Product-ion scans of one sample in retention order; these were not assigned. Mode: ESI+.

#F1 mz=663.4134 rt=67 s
495.235 (Intensität 0.11) 496.147 (Intensität 0.03) 496.372 (Intensität 0.02) 530.976 (Intensität 0.02) 551.235 (Intensität 0.67) 552.248 (Intensität 0.27) 607.274 (Intensität 1.00) 608.269 (Intensität 0.40) 608.637 (Intensität 0.02) 617.822 (Intensität 0.02)

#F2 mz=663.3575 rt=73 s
495.215 (Intensität 0.10) 496.167 (Intensität 0.06) 551.256 (Intensität 0.78) 551.902 (Intensität 0.04) 552.232 (Intensität 0.21) 607.284 (Intensität 1.00) 608.277 (Intensität 0.37) 617.139 (Intensität 0.05) 645.088 (Intensität 0.04) 652.512 (Intensität 0.03)

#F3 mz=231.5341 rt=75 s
157.043 (Intensität 0.19) 161.159 (Intensität 0.11) 175.034 (Intensität 1.00) 176.930 (Intensität 0.11) 185.111 (Intensität 0.27) 201.189 (Intensität 0.10) 203.146 (Intensität 0.30) 213.106 (Intensität 0.86) 214.050 (Intensität 0.19) 214.997 (Intensität 0.17)

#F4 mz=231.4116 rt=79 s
157.072 (Intensität 0.12) 160.147 (Intensität 0.09) 161.046 (Intensität 0.11) 171.084 (Intensität 0.18) 175.074 (Intensität 0.82) 185.129 (Intensität 0.25) 188.178 (Intensität 0.11) 190.053 (Intensität 0.14) 203.178 (Intensität 0.25) 213.105 (Intensität 1.00)

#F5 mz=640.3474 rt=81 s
196.113 (Intensität 1.00) 214.050 (Intensität 0.56) 442.979 (Intensität 0.36) 527.221 (Intensität 0.56) 576.027 (Intensität 0.37) 578.996 (Intensität 0.32) 605.936 (Intensität 0.34) 621.077 (Intensität 0.40) 621.961 (Intensität 0.30) 640.340 (Intensität 0.36)

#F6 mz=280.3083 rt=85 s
120.076 (Intensität 0.06) 148.043 (Intensität 0.05) 149.016 (Intensität 0.05) 153.063 (Intensität 0.13) 178.062 (Intensität 0.05) 180.044 (Intensität 1.00) 181.027 (Intensität 0.08) 182.075 (Intensität 0.16) 252.077 (Intensität 0.05) 262.138 (Intensität 0.05)

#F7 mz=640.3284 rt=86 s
196.120 (Intensität 1.00) 214.097 (Intensität 0.45) 421.875 (Intensität 0.20) 527.212 (Intensität 0.28) 577.948 (Intensität 0.33) 593.709 (Intensität 0.32) 602.991 (Intensität 0.26) 613.467 (Intensität 0.22) 617.368 (Intensität 0.21) 622.033 (Intensität 0.20)

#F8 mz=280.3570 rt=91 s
120.038 (Intensität 0.04) 148.026 (Intensität 0.05) 153.017 (Intensität 0.09) 180.045 (Intensität 1.00) 181.129 (Intensität 0.11) 182.088 (Intensität 0.15) 205.044 (Intensität 0.04) 249.050 (Intensität 0.05) 252.161 (Intensität 0.04) 263.165 (Intensität 0.03)

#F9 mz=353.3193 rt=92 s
165.063 (Intensität 0.89) 214.988 (Intensität 0.93) 216.991 (Intensität 0.23) 285.014 (Intensität 1.00) 306.960 (Intensität 0.17) 320.970 (Intensität 0.22) 324.043 (Intensität 0.17) 334.086 (Intensität 0.70) 334.993 (Intensität 0.21) 337.035 (Intensität 0.26)

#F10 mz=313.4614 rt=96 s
137.153 (Intensität 0.37) 210.022 (Intensität 0.22) 239.094 (Intensität 0.49) 257.235 (Intensität 0.41) 272.115 (Intensität 0.24) 277.203 (Intensität 0.24) 293.998 (Intensität 0.36) 295.988 (Intensität 0.24) 296.276 (Intensität 1.00) 300.022 (Intensität 0.44)

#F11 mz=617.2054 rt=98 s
320.131 (Intensität 0.79) 472.990 (Intensität 0.47) 489.002 (Intensität 0.45) 490.942 (Intensität 0.54) 569.713 (Intensität 0.48) 570.148 (Intensität 0.40) 571.100 (Intensität 0.90) 597.970 (Intensität 0.40) 599.083 (Intensität 0.44) 600.152 (Intensität 1.00)

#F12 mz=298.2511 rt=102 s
148.018 (Intensität 0.04) 180.021 (Intensität 0.56) 181.062 (Intensität 0.05) 182.064 (Intensität 0.08) 252.100 (Intensität 0.03) 280.060 (Intensität 1.00) 280.692 (Intensität 0.02) 281.095 (Intensität 0.12)

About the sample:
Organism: Fungi
Instrument: amaZon X
Preparation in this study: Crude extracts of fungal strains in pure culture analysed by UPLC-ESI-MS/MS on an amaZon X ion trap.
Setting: root endosphere isolate
Method: UPLC-ESI-MS/MS, amaZon X
Material: crude extract of pure fungal culture
Study: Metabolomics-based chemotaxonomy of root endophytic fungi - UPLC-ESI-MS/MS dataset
